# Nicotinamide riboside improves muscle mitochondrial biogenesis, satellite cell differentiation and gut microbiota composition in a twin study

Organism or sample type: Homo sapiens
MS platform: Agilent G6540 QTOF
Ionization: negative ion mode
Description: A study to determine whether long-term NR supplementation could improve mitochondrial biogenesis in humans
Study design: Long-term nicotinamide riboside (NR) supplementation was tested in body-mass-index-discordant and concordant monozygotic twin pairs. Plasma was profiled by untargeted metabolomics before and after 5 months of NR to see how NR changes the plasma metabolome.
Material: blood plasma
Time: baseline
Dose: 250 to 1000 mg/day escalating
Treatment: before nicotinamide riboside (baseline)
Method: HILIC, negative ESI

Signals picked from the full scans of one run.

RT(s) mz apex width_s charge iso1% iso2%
95 483.000 1.1e3 6 - - -
95 262.994 8.9e2 6 - - -
95 570.994 8.9e2 15 - - -
96 426.985 1.2e3 6 - - -
96 316.988 1.2e3 9 - - -
96 279.040 1.1e3 4 - - -
96 278.990 1.1e3 12 - - -
96 799.002 9.5e2 50 - - -
96 524.276 8.7e2 4 - - -
96 502.993 1.2e3 5 - - -
96 604.996 1.2e3 12 - - -
96 588.999 9.4e2 10 - - -
96 531.005 9.4e2 4 - - -
97 555.000 1.1e3 10 - - -
97 339.000 1.1e3 8 - - -
97 403.001 9.4e2 5 - - -
97 474.991 9.4e2 7 - - -
97 781.008 9.3e2 10 - - -
97 362.991 8.9e2 17 - - -
97 354.990 8.8e2 4 - - -
98 390.998 1.2e3 11 - - -
98 500.275 9.8e2 2 - - -
98 332.999 9.0e2 4 - - -
98 643.004 8.7e2 10 - - -
98 863.008 8.4e2 6 - - -
98 422.998 1.1e3 13 - - -
98 406.992 1.1e3 23 - - -
98 294.994 9.9e2 3 - - -
98 250.990 8.9e2 12 - - -
98 588.992 8.5e2 4 - - -
98 606.993 8.2e2 10 - - -
99 346.996 1.0e3 18 - - -
99 312.991 8.9e2 27 - - -
99 864.997 8.6e2 12 - - -
100 578.994 1.0e3 12 - - -
100 280.989 1.0e3 7 - - -
100 412.985 1.0e3 6 - - -
100 274.994 9.4e2 10 - - -
100 624.992 8.7e2 6 - - -
100 368.992 1.2e3 3 - - -
100 693.000 8.3e2 9 - - -
101 454.996 1.2e3 15 - - -
101 428.994 1.1e3 19 - - -
101 587.001 1.0e3 19 - - -
101 596.999 1.0e3 70 - - -
101 593.000 8.9e2 21 - - -
101 262.992 8.9e2 7 - - -
101 522.999 1.1e3 31 - - -
101 711.004 1.1e3 45 - - -
101 647.001 9.8e2 23 - - -
101 809.007 9.4e2 14 - - -
101 694.996 8.5e2 13 - - -
102 336.990 1.1e3 10 - - -
102 488.994 1.1e3 50 - - -
102 420.994 1.1e3 20 - - -
102 580.997 1.0e3 17 - - -
102 390.994 9.7e2 4 - - -
102 793.004 8.9e2 16 - - -
102 352.994 8.6e2 10 - - -
103 670.990 1.1e3 10 - - -
103 470.991 1.0e3 4 - - -
103 589.002 1.0e3 7 - - -
103 321.000 9.3e2 5 - - -
103 607.004 8.9e2 7 - - -
103 705.005 8.4e2 17 - - -
103 452.994 1.2e3 12 - - -
103 649.001 1.1e3 15 - - -
103 444.991 1.0e3 4 - - -
103 354.991 9.7e2 7 - - -
103 388.994 9.4e2 9 - - -
103 620.998 9.1e2 17 - - -
103 518.993 8.8e2 10 - - -
104 612.994 1.1e3 14 - - -
104 618.999 1.0e3 15 - - -
104 402.994 1.0e3 5 - - -
104 911.015 1.0e3 9 - - -
104 701.001 9.4e2 14 - - -
104 759.003 8.3e2 27 - - -
104 300.995 1.1e3 19 - - -
104 480.996 1.1e3 50 - - -
104 338.996 1.1e3 4 - - -
104 641.000 1.1e3 35 - - -
104 344.994 1.1e3 10 - - -
104 436.995 9.6e2 15 - - -
105 540.998 1.2e3 20 - - -
105 258.997 1.0e3 16 - - -
105 340.995 9.0e2 6 - - -
105 609.004 8.7e2 8 - - -
106 368.985 1.2e3 4 - - -
106 342.994 9.9e2 6 - - -
106 372.994 9.9e2 12 - - -
106 534.987 9.5e2 6 - - -
106 284.995 9.5e2 13 - - -
106 679.000 9.3e2 17 - - -
106 720.994 9.1e2 7 - - -
106 240.992 8.5e2 4 - - -
106 416.997 1.0e3 12 - - -
106 845.003 9.5e2 49 - - -
106 486.998 9.3e2 13 - - -
106 538.994 9.1e2 13 - - -
